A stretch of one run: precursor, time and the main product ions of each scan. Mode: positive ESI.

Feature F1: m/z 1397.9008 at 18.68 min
>25%:
1397.898
<5%:
219.807, 366.019, 479.375, 539.788, 630.810

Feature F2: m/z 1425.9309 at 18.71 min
>25%:
1425.931
5-25%:
717.450
<5%:
116.037, 258.927, 369.904, 501.992, 546.758, 731.472, 732.480, 1107.569, 1361.920

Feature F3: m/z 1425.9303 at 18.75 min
>25%:
1425.928
5-25%:
325.054, 593.226, 598.528, 675.502, 743.238, 907.592

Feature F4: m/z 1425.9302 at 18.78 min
>25%:
1425.941
5-25%:
111.021, 208.175, 362.932, 401.759, 419.395

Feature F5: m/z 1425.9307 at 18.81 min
>25%:
1425.937
5-25%:
562.990, 607.546, 812.506, 819.344, 1264.361
<5%:
127.977, 145.858, 177.795, 223.168

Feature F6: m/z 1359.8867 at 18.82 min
>25%:
1359.881
5-25%:
104.872, 172.849, 173.080, 302.090, 401.108, 1217.128

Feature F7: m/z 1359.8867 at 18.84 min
>25%:
1359.886
5-25%:
1272.357
<5%:
174.130, 198.033, 335.949, 440.368, 952.893, 1283.183

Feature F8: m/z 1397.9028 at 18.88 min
>25%:
1397.900
5-25%:
1062.050
<5%:
117.941, 144.977, 202.159, 410.698, 1113.642

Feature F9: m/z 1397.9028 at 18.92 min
>25%:
1397.898
5-25%:
161.161, 165.888, 316.253, 563.291, 1006.065

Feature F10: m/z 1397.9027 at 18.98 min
>25%:
1397.899
5-25%:
162.188, 166.160, 276.337, 371.840, 398.216, 640.051, 717.445, 718.458, 1363.650

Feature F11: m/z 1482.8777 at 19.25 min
>25%:
1397.902, 1398.897
5-25%:
579.853, 686.330, 1399.899

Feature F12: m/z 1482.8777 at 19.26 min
>25%:
1397.903, 1398.900, 1399.913
5-25%:
326.674, 417.777, 1112.871, 1320.152, 1400.890, 1430.539

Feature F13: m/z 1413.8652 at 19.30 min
>25%:
223.837, 408.726, 422.840, 708.125, 993.135, 1015.124, 1356.639

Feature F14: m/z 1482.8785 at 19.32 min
>25%:
1397.905, 1398.909, 1399.893
5-25%:
426.261, 867.079

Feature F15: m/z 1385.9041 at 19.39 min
>25%:
1385.901
5-25%:
147.016, 288.204, 316.155, 362.656, 720.370

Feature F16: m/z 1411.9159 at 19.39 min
>25%:
1411.916
5-25%:
499.814, 529.257, 531.492, 717.452, 848.429
<5%:
185.811

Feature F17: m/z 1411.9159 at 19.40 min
>25%:
1411.916
5-25%:
169.065, 257.930, 312.813, 495.324, 717.442, 740.005, 778.119, 1063.412, 1320.420

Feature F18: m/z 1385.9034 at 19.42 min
>25%:
1385.900
<5%:
115.065, 195.934, 269.916, 340.719, 1128.775, 1346.005

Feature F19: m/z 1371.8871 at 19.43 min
>25%:
1371.887
<5%:
157.177, 163.839, 191.247, 356.334

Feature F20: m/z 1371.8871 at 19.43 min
>25%:
1371.890
5-25%:
104.071, 976.821, 1020.221

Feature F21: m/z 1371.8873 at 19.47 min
>25%:
1371.887
5-25%:
184.070, 252.185, 511.514, 637.739, 1144.543, 1159.631

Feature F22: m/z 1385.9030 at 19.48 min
>25%:
1385.899
<5%:
163.138, 234.003, 384.299, 691.447, 822.912, 1141.479, 1318.888

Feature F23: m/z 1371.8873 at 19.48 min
>25%:
1371.887
<5%:
205.156, 216.137, 257.808, 311.986, 483.152, 629.910, 1071.467

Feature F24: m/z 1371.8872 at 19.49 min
>25%:
1371.890
<5%:
459.454, 466.682, 498.739, 500.943, 554.732, 579.787, 717.453, 754.175, 1158.511

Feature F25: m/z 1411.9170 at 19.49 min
>25%:
718.458, 1411.912
5-25%:
461.800, 476.662, 494.258, 495.326, 657.648, 717.460, 983.739

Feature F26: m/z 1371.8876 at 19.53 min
>25%:
1371.890
5-25%:
115.885, 164.940, 259.782, 284.201, 751.411, 1106.807, 1343.347

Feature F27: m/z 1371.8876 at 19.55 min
>25%:
1371.888
<5%:
244.741, 351.336, 714.850, 717.455, 961.739, 986.701

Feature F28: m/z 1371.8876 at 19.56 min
>25%:
1371.890
<5%:
107.130, 656.962, 677.429

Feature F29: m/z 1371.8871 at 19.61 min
>25%:
1371.898
5-25%:
116.112, 275.248, 315.097, 337.965, 554.500, 852.982, 881.538, 987.266, 1083.063, 1086.846

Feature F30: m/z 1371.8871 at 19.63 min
>25%:
1371.892
<5%:
717.453, 1087.638, 1339.138

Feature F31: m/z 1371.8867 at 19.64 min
>25%:
1371.889
<5%:
223.762, 261.003, 542.156, 812.373, 877.903, 1327.978

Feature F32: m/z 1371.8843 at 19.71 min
>25%:
1371.887
<5%:
119.067, 121.860, 134.067, 527.170, 936.947

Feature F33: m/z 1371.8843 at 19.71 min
>25%:
1371.889
5-25%:
1147.125
<5%:
128.003, 146.945, 283.963, 598.271

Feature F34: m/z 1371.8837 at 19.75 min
>25%:
1059.002, 1371.870
5-25%:
115.051, 145.871, 278.765, 871.573, 1164.870, 1210.116

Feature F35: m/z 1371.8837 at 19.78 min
>25%:
1371.886
<5%:
131.872, 136.865, 159.949, 163.932, 393.957, 396.809, 465.168, 786.633, 904.651, 1321.651

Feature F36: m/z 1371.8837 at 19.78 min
>25%:
1371.890
<5%:
190.856, 205.915, 341.733, 447.418, 452.985, 534.371, 560.614

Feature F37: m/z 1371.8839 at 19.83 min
>25%:
1371.872
5-25%:
125.858, 127.952, 491.236, 679.110, 1204.806

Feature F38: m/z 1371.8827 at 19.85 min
>25%:
1371.886
<5%:
104.070, 171.046, 213.992, 215.923, 249.821, 463.879, 691.441

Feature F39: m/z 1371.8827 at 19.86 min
>25%:
1371.888
5-25%:
165.572, 445.307, 535.051
<5%:
114.257

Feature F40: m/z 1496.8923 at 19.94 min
>25%:
1411.914, 1412.920, 1413.901
<5%:
114.950, 154.098, 191.821, 198.218, 308.181, 481.527, 570.387

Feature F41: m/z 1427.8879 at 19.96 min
>25%:
1427.897
5-25%:
180.981, 1272.096
<5%:
244.228, 333.309, 359.937

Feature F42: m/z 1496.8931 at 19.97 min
>25%:
1411.922, 1412.918, 1413.923
5-25%:
401.444, 428.796, 529.115

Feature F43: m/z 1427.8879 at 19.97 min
>25%:
1427.903
5-25%:
116.873, 237.949, 626.141, 639.010, 667.188, 804.919, 1091.112

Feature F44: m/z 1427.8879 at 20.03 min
>25%:
1427.890
5-25%:
113.069, 320.680, 384.291, 687.911, 1331.330, 1387.156

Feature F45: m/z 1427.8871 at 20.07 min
>25%:
1427.902
5-25%:
207.022, 225.957, 271.335, 737.698, 853.682

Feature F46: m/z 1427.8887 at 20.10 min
>25%:
1427.900
5-25%:
207.132, 331.893, 608.738, 914.122, 959.661, 1355.355

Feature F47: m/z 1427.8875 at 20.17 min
>25%:
1427.897
5-25%:
249.832, 445.777, 465.306, 798.747, 1302.539

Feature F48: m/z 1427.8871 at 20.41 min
>25%:
1427.888
5-25%:
144.823, 711.900, 1048.774, 1152.512

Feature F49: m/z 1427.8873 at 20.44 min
>25%:
1427.896
5-25%:
100.824, 121.709, 154.142, 329.615

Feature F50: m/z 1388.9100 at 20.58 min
>25%:
1386.909, 1388.910
5-25%:
692.444, 1103.676
<5%:
495.332, 717.455, 718.460

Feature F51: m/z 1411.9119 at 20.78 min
>25%:
1411.918
5-25%:
717.452
<5%:
112.097, 245.842, 650.847, 819.468, 840.483, 947.401, 1054.093

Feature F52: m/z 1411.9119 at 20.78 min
>25%:
1411.923
5-25%:
717.453
<5%:
445.103, 445.700, 738.540, 789.786, 1123.941, 1220.827

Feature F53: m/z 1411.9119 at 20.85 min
>25%:
1411.921
5-25%:
717.453
<5%:
258.748, 342.676, 410.837, 1362.295

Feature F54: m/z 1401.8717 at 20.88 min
>25%:
1401.874
<5%:
124.857, 143.835, 145.011, 247.923, 413.123, 467.288, 516.590, 601.425, 696.922

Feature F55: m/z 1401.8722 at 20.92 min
>25%:
1401.881
5-25%:
1117.631, 1337.747
<5%:
1168.944

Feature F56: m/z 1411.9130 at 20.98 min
>25%:
1411.917
5-25%:
717.453
<5%:
126.846, 144.054, 552.416, 972.085

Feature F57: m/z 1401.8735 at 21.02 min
>25%:
1401.871
5-25%:
126.957, 140.902, 197.062, 202.190, 512.073, 848.820

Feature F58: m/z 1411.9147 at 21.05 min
>25%:
1411.916
5-25%:
193.819, 218.063, 253.738, 495.333, 717.459, 718.465, 871.671, 920.594

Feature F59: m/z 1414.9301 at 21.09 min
>25%:
1414.932
5-25%:
1412.915
<5%:
187.028, 232.260, 313.365, 420.216, 598.977, 719.464, 1129.690

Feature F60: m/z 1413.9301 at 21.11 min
>25%:
1413.932
5-25%:
1411.919
<5%:
156.147, 495.330, 717.459, 719.467, 752.733, 779.974, 793.970, 1052.392, 1129.721, 1257.398

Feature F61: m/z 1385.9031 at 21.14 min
>25%:
1385.901
5-25%:
691.438
<5%:
146.158, 402.834, 487.718, 499.657, 671.436, 717.450, 718.456, 743.777, 753.178, 1007.060, 1102.670

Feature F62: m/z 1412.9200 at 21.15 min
>25%:
1412.921
5-25%:
717.458
<5%:
238.830, 304.217, 345.752, 454.429, 495.329, 719.475, 747.332, 752.829, 1215.836

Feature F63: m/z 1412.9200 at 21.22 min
>25%:
1412.934
5-25%:
470.155, 719.460, 1129.717
<5%:
120.072, 156.079, 216.175, 495.331, 506.887, 636.285, 673.287

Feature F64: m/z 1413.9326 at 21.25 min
>25%:
1413.932
5-25%:
1411.916
<5%:
101.978, 200.015, 214.761, 223.169, 577.213, 620.657, 719.471

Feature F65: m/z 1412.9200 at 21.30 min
>25%:
1412.930
5-25%:
133.902, 223.171, 441.815, 715.575, 717.462, 791.906, 890.835, 1129.703, 1290.819

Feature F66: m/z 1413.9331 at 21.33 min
>25%:
1413.933
<5%:
359.909, 549.183, 589.680, 717.452, 801.929, 871.690

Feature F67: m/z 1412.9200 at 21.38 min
>25%:
1412.927
5-25%:
112.902, 345.827, 827.082, 1342.585

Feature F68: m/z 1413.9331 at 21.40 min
>25%:
1413.931
5-25%:
717.449, 1411.904
<5%:
243.957, 586.304, 600.165, 1067.457, 1402.555

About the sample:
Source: Theonella swinhoei
Acquired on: Q Exactive
Preparation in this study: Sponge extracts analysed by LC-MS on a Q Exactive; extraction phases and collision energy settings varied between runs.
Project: Theonella swinhoei (white chemotype)
